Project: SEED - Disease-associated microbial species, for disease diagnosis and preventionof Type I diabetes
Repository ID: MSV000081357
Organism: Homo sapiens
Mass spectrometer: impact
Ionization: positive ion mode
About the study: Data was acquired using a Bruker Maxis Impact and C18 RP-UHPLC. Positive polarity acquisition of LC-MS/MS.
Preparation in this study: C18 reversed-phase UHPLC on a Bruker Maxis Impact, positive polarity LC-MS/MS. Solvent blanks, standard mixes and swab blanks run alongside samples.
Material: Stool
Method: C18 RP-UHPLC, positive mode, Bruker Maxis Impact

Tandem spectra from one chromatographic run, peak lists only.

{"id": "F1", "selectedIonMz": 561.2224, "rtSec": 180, "msms": [[213.045,115],[231.055,452],[249.066,793],[250.070,83],[387.134,999],[388.138,191],[389.139,42],[405.144,55]]}

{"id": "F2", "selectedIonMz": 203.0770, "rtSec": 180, "msms": [[84.959,110],[91.055,44],[95.086,49],[98.987,54],[99.082,78],[102.971,54],[116.998,129],[135.006,51],[143.108,999],[144.110,110],[157.019,84],[174.987,49],[175.028,49],[177.985,47],[195.035,50]]}

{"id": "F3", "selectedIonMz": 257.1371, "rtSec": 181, "msms": [[93.057,138],[95.049,74],[95.085,62],[105.070,96],[111.080,66],[119.087,67],[120.069,70],[151.021,92],[159.038,86],[171.029,62],[175.029,69],[181.054,224],[185.049,95],[187.068,71],[193.042,77],[197.051,66],[199.064,381],[203.060,118],[205.078,70],[211.126,91],[213.043,150],[215.036,77],[215.062,138],[216.944,79],[217.076,999],[219.061,82],[222.185,137],[231.055,209],[232.060,64],[233.072,156],[234.952,527],[235.086,609],[240.196,243],[241.202,73],[252.961,102],[257.133,234]]}

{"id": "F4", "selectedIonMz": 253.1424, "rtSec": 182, "msms": [[98.978,61],[134.019,69],[143.026,150],[150.036,195],[152.032,999],[158.032,134],[159.040,836],[160.042,102],[161.036,235],[163.036,53],[164.034,134],[166.044,76],[167.038,92],[168.044,338],[171.040,158],[173.037,322],[175.030,59],[178.046,95],[180.045,470],[181.054,71],[182.042,56],[189.051,64],[192.045,68],[199.066,71],[207.083,341],[210.057,59],[211.080,73],[216.939,55],[217.075,145],[221.096,53],[225.092,86],[234.951,280],[235.087,181],[251.127,102],[251.176,68],[253.144,189]]}

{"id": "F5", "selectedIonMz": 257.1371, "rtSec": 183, "msms": [[111.080,72],[169.055,42],[181.054,119],[198.995,47],[199.065,409],[203.058,51],[215.060,71],[217.076,999],[218.082,68],[233.071,129],[234.953,82],[235.087,516],[257.138,88]]}

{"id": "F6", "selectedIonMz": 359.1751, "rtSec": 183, "msms": [[181.054,67],[199.066,309],[215.060,62],[217.076,832],[218.080,50],[233.070,72],[235.087,999],[236.091,74]]}

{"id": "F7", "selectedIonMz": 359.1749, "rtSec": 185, "msms": [[181.055,65],[199.065,299],[215.061,73],[217.076,778],[218.079,70],[233.071,100],[235.087,999],[236.091,77]]}

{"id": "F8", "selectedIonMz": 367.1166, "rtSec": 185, "msms": [[123.088,163],[123.117,242],[124.081,201],[125.098,212],[167.068,189],[174.091,220],[178.129,171],[181.051,267],[205.082,415],[205.134,218],[211.089,201],[211.141,269],[217.074,472],[223.090,313],[223.146,171],[225.092,185],[233.069,226],[235.084,405],[239.106,218],[243.053,169],[249.116,256],[253.103,187],[257.108,311],[273.100,171],[283.093,193],[305.105,177],[307.147,340],[309.133,368],[309.170,275],[319.041,232],[348.216,167],[349.162,529],[349.207,476],[351.209,458],[365.139,973],[365.201,999]]}

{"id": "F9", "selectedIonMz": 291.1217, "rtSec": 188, "msms": [[81.072,78],[84.960,57],[106.067,54],[107.087,54],[123.118,51],[132.083,59],[145.051,66],[149.096,101],[158.070,51],[159.067,46],[161.064,81],[173.058,55],[179.003,201],[179.054,58],[181.054,102],[197.015,288],[197.051,62],[201.046,47],[202.103,51],[203.059,62],[207.033,52],[211.132,51],[213.111,48],[215.024,581],[217.079,51],[221.085,51],[225.094,57],[233.971,59],[235.097,53],[257.072,53],[263.121,51],[273.120,54],[273.163,51],[281.069,51],[289.188,48],[291.122,999]]}

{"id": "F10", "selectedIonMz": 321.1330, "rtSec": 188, "msms": [[95.050,78],[109.073,64],[121.066,63],[122.060,68],[122.096,65],[124.076,243],[126.091,63],[132.029,96],[136.076,457],[146.099,111],[150.093,95],[164.072,751],[173.058,82],[181.051,82],[181.090,67],[182.083,138],[193.087,77],[197.011,65],[213.049,76],[215.023,139],[229.073,84],[233.071,86],[235.086,80],[243.094,82],[246.139,68],[253.071,71],[255.092,106],[279.066,96],[286.179,76],[301.157,100],[303.145,76],[303.169,77],[304.156,96],[305.139,199],[319.162,98],[321.133,999]]}

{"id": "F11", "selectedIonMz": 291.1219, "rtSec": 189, "msms": [[84.959,48],[91.056,49],[99.044,48],[105.034,44],[107.050,73],[109.099,48],[111.082,53],[119.087,49],[137.062,47],[145.053,50],[150.092,40],[151.042,40],[151.071,60],[157.094,45],[159.096,38],[160.080,43],[162.070,39],[179.003,172],[181.041,42],[181.086,42],[185.057,48],[191.074,39],[191.155,63],[197.015,229],[203.057,39],[213.082,48],[215.024,425],[217.078,48],[219.018,39],[220.173,101],[225.081,57],[233.073,49],[243.090,63],[261.102,137],[289.148,61],[291.121,999]]}

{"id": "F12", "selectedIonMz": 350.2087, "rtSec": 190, "msms": [[81.067,80],[84.082,85],[95.087,49],[99.044,89],[101.024,67],[102.092,108],[107.052,42],[109.065,48],[115.039,113],[123.044,41],[123.118,267],[125.061,69],[143.096,354],[145.051,409],[146.056,50],[151.043,48],[156.102,60],[159.067,134],[165.092,43],[181.056,41],[202.109,999],[203.114,120],[216.124,381],[217.129,48],[227.138,47],[228.124,74],[245.146,60],[250.153,41],[261.110,49],[291.122,76],[292.123,40],[293.141,62],[324.217,45],[333.181,50],[334.171,45],[348.153,53]]}
